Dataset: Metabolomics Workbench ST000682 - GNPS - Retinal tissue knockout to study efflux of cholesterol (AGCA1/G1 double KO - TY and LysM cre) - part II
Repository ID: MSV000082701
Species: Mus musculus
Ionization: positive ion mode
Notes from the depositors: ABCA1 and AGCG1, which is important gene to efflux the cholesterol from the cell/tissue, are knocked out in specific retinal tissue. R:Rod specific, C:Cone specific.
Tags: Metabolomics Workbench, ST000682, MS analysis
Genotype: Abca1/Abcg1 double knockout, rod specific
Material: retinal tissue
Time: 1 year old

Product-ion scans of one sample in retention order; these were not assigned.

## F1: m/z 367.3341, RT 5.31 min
<m_z>88.1131 89.1159 179.1063 235.1687 350.3516</m_z>
<relInt>100 33 6 28 4</relInt>

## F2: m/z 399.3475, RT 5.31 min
<m_z>55.0559 59.0622 83.0490 115.0856 129.0513 143.0726 147.1260 149.0270 179.1082 199.0723 235.1690 239.2303 299.1541 301.1409 322.3028 340.3547 350.3505 367.1931 367.2619 367.3168 367.3293 367.3716 381.3737</m_z>
<relInt>4 15 4 3 10 17 17 7 20 17 60 5 7 11 24 4 4 6 32 26 7 100 4</relInt>

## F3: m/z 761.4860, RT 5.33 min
<m_z>219.1718 576.5067 699.4420 701.5561 711.4936 740.5468 758.5098</m_z>
<relInt>5 18 6 6 100 69 25</relInt>

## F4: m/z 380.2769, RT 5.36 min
<m_z>60.0877 102.1278 135.1205 149.0219 149.1327 195.1239 251.0488 279.0894 331.3322 340.2697 340.3132 340.3564 349.3461 366.1234 366.1993 366.2607 366.3738 380.2813</m_z>
<relInt>4 79 6 16 4 10 8 12 5 6 6 100 14 3 5 46 78 12</relInt>

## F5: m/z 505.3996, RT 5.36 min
<m_z>59.0624 149.0228 167.0346 195.1192 289.1757 307.1922 340.3575 349.3517 366.2603 366.2791 366.3734 366.3979 380.2684 380.2937 380.3927 429.3580 429.3941 447.3488 447.4253 470.3777 505.4008</m_z>
<relInt>82 87 11 3 12 8 48 10 10 11 31 4 3 6 8 3 3 100 5 5 32</relInt>

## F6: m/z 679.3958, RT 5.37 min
<m_z>59.0627 119.0856 339.2881 447.3496 505.3963 625.5196 653.4407</m_z>
<relInt>23 3 6 4 5 86 100</relInt>

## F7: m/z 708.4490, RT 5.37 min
<m_z>88.1125 184.0729 625.5174 653.4413 679.3627 689.5608</m_z>
<relInt>7 50 7 8 26 100</relInt>

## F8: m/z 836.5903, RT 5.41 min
<m_z>184.0727 207.9965 647.5032 650.5200 651.5289 695.4995 754.5363 778.5293 832.5092</m_z>
<relInt>11 3 7 5 60 5 100 41 78</relInt>

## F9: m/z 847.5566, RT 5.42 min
<m_z>184.0729 219.1743 552.3417 649.5263 650.5233 651.5297 695.4955 754.5402 770.5121 778.5349 830.5390 832.5096 836.5320 847.5543</m_z>
<relInt>5 6 6 4 7 77 4 47 6 50 6 43 100 31</relInt>

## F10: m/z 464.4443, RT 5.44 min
<m_z>57.0756 71.0845 85.1053 139.1131 141.1613 149.0248 149.0968 163.1239 165.0896 165.1007 171.1396 177.0912 203.1283 252.2693 264.2668 264.2953 282.2726 315.2551 409.3902 410.2828 427.3454 427.3807 427.4274 429.3771 446.4272 447.3502 447.3879 464.4432</m_z>
<relInt>5 4 4 8 6 17 5 8 23 6 5 5 22 4 25 5 4 7 6 9 5 5 5 100 7 24 7 40</relInt>

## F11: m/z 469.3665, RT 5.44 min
<m_z>149.0241 149.0971 163.1168 165.0910 177.0888 191.1059 203.1270 219.1447 252.2721 264.2709 410.4132 411.3759 427.3626 427.3983 429.3746 446.4401 447.3548 447.3897 464.3708 464.4014 464.4452 469.3698</m_z>
<relInt>11 4 7 26 5 3 11 7 5 33 5 5 7 5 100 4 11 3 3 5 33 31</relInt>

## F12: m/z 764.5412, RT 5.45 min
<m_z>184.0734 575.5029 704.5253 721.5820 730.5386 764.5402</m_z>
<relInt>31 19 9 20 100 4</relInt>

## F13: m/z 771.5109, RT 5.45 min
<m_z>184.0728 575.5005 599.5082 704.5194 721.5807 730.5397 747.5169 764.5388 771.5170</m_z>
<relInt>10 42 12 7 13 100 3 6 5</relInt>

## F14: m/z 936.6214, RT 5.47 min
<m_z>184.0739 717.4893 841.4815 878.5691 900.5556 936.6234</m_z>
<relInt>10 13 10 100 31 33</relInt>

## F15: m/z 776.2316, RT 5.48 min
<m_z>149.0456 184.0752 223.0627 297.0874 299.0527 299.0663 355.0738 359.0279 371.0978 415.0431 429.0731 429.0980 445.1243 503.0920 503.1191 519.1380 593.4435 776.2341</m_z>
<relInt>4 4 18 6 5 17 48 15 55 6 11 18 30 15 7 7 19 100</relInt>

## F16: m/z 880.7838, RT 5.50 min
<m_z>124.9998 184.0729 185.0755 186.0771 675.5342 695.5032 854.5690 860.5436 877.7684</m_z>
<relInt>5 100 45 22 3 13 4 4 20</relInt>

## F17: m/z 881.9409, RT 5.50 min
<m_z>125.0002 184.0735 185.0762 186.0776 696.5030 697.5137</m_z>
<relInt>3 100 33 17 4 4</relInt>

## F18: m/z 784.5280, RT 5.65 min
<m_z>184.0736 185.0770 219.1740 599.5009 700.5782 718.5898 784.5305</m_z>
<relInt>41 5 69 4 11 100 27</relInt>

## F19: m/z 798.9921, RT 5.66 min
<m_z>184.0730 219.1741 599.5007 700.5833 718.5887 784.5398</m_z>
<relInt>11 100 9 6 99 53</relInt>

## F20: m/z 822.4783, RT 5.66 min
<m_z>627.5312 671.5005 806.5530 812.5305 822.4812</m_z>
<relInt>41 41 91 54 100</relInt>

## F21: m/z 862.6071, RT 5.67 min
<m_z>717.4853 804.5537 815.4609 854.5694 858.5071</m_z>
<relInt>33 10 14 24 100</relInt>

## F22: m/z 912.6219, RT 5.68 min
<m_z>184.0736 677.5439 717.4855 727.5577 804.5522 815.4645 854.5712 858.5049 862.5630</m_z>
<relInt>6 8 26 25 24 11 38 100 14</relInt>

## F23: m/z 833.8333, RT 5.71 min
<m_z>184.0729 717.5901 792.5555</m_z>
<relInt>18 6 100</relInt>

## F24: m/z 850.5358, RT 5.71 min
<m_z>184.0733 695.5040 717.5957 792.5538 833.5778</m_z>
<relInt>12 6 4 100 48</relInt>

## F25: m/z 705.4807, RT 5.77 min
<m_z>125.0000 184.0729 185.0757 186.0773 687.5711 703.3303</m_z>
<relInt>4 100 50 25 9 5</relInt>

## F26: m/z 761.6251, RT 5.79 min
<m_z>184.0730 542.4886 666.4807 703.5728 706.5349 725.5566 761.6149</m_z>
<relInt>28 9 16 100 5 43 19</relInt>

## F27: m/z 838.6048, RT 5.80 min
<m_z>651.5331 652.5373 653.5386 697.5165</m_z>
<relInt>27 38 100 64</relInt>

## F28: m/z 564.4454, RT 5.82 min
<m_z>120.9952 193.0164 211.0269 289.1827 361.2023 379.2146 547.4031</m_z>
<relInt>36 38 14 30 14 24 100</relInt>

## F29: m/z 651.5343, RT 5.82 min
<m_z>131.0852 193.0162 211.0262 289.1834 341.3055 361.2058 379.2160 547.4016 564.4283 564.5154 634.4558 649.4647 651.5358</m_z>
<relInt>1 2 1 3 1 2 3 18 16 1 1 1 100</relInt>

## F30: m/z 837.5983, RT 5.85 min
<m_z>341.3056 342.3089 650.4610 651.5331 652.5360 654.0085 654.2093 654.5948 696.5071</m_z>
<relInt>4 3 3 42 100 3 7 3 4</relInt>

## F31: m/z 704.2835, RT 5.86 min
<m_z>184.0731 185.0761 577.5201 686.5665</m_z>
<relInt>100 20 69 4</relInt>

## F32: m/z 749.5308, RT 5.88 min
<m_z>184.0732 577.5137 730.5947 744.5535</m_z>
<relInt>38 24 70 100</relInt>

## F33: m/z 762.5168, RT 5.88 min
<m_z>184.0721 577.5209 621.4865 704.5870 712.5938 730.5344 730.5903 744.5546 749.5906 762.5203</m_z>
<relInt>19 96 48 3 3 5 55 94 11 100</relInt>

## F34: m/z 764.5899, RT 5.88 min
<m_z>184.0732 577.5193 621.4877 623.5047 706.5380 730.5935 744.5532 762.5169 762.6014</m_z>
<relInt>26 31 20 19 100 13 20 29 5</relInt>

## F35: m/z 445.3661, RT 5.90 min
<m_z>57.0742 57.0818 59.0637 71.0872 111.0822 119.0932 121.0612 124.0526 133.0617 139.0764 139.1114 149.1281 163.1499 165.0873 185.1158 203.1334 203.1466 204.1292 319.2253 385.3361 427.0439 428.3852 445.3626</m_z>
<relInt>8 4 17 19 4 8 12 8 13 46 31 14 9 14 20 32 11 48 26 22 23 15 100</relInt>

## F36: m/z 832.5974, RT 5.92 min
<m_z>184.0732 604.5336 635.5007 756.5533 776.5770 829.9354 832.5914</m_z>
<relInt>21 1 3 14 12 1 100</relInt>

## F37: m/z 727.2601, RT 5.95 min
<m_z>184.0735 243.2102 369.3514 449.1352 581.2277 586.4974 637.2888</m_z>
<relInt>4 3 100 7 4 4 79</relInt>

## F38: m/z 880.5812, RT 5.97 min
<m_z>184.0730 603.5341 604.5372 605.5408 695.5031 729.5696 729.5997 732.5550 777.5518 787.5038 787.6318 794.5704 807.5671 822.6017 880.5757</m_z>
<relInt>35 6 7 43 30 3 5 44 4 3 3 82 3 9 100</relInt>

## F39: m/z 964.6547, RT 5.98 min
<m_z>184.0730 605.5411 695.5016 729.5893 732.5519 794.5706 807.5652 822.5995 880.5742 906.5897 964.6531</m_z>
<relInt>17 15 29 3 17 29 5 8 100 58 17</relInt>

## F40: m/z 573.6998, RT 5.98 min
<m_z>125.1029 207.1895 426.3575 573.7004</m_z>
<relInt>9 20 8 100</relInt>

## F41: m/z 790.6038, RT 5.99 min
<m_z>184.0731 369.3503 404.3896 571.4653 605.5426 649.5123 695.4641 732.5519 734.5616 754.5346</m_z>
<relInt>24 7 3 7 10 12 9 87 100 68</relInt>

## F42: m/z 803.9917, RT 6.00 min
<m_z>184.0724 369.3524 571.4631 605.5455 649.5215 695.4676 732.5504 734.5581 754.5335 790.5729</m_z>
<relInt>22 9 3 16 17 4 100 62 44 42</relInt>

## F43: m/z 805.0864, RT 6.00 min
<m_z>184.0727 369.3528 604.5363 605.5424 649.5192 695.4578 732.5495 734.5572 754.5356 790.5582 790.6314</m_z>
<relInt>16 4 4 14 15 3 100 72 39 36 5</relInt>

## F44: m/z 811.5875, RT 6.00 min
<m_z>124.9985 184.0722 185.0718 496.3388 806.5665 811.5823</m_z>
<relInt>5 96 3 5 100 35</relInt>

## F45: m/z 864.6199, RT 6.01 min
<m_z>184.0729 723.5330 806.5671 822.5988</m_z>
<relInt>12 22 100 7</relInt>

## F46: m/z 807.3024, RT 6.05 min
<m_z>86.0974 124.9998 184.0725 184.8557 184.9609 185.0746 804.9993</m_z>
<relInt>3 8 100 4 4 29 17</relInt>

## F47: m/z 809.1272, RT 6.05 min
<m_z>124.9995 184.0732 185.0761 186.0777 807.5740</m_z>
<relInt>4 100 29 14 34</relInt>

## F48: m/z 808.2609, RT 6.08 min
<m_z>184.0731 185.0758 186.0773 623.5032 733.5590 764.5359 805.9992</m_z>
<relInt>100 36 14 37 13 37 9</relInt>

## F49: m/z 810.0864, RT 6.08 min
<m_z>184.0734 185.0762 186.0777 808.5749</m_z>
<relInt>37 11 4 100</relInt>

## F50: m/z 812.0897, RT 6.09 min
<m_z>341.3048 627.5322 808.5751 809.5751 810.5783</m_z>
<relInt>10 100 15 4 5</relInt>

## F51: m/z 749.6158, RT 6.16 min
<m_z>184.0718 359.2564 364.2586 383.2543 605.4875 720.5503 722.5593 746.5182 749.6108</m_z>
<relInt>31 5 10 15 4 22 100 46 40</relInt>
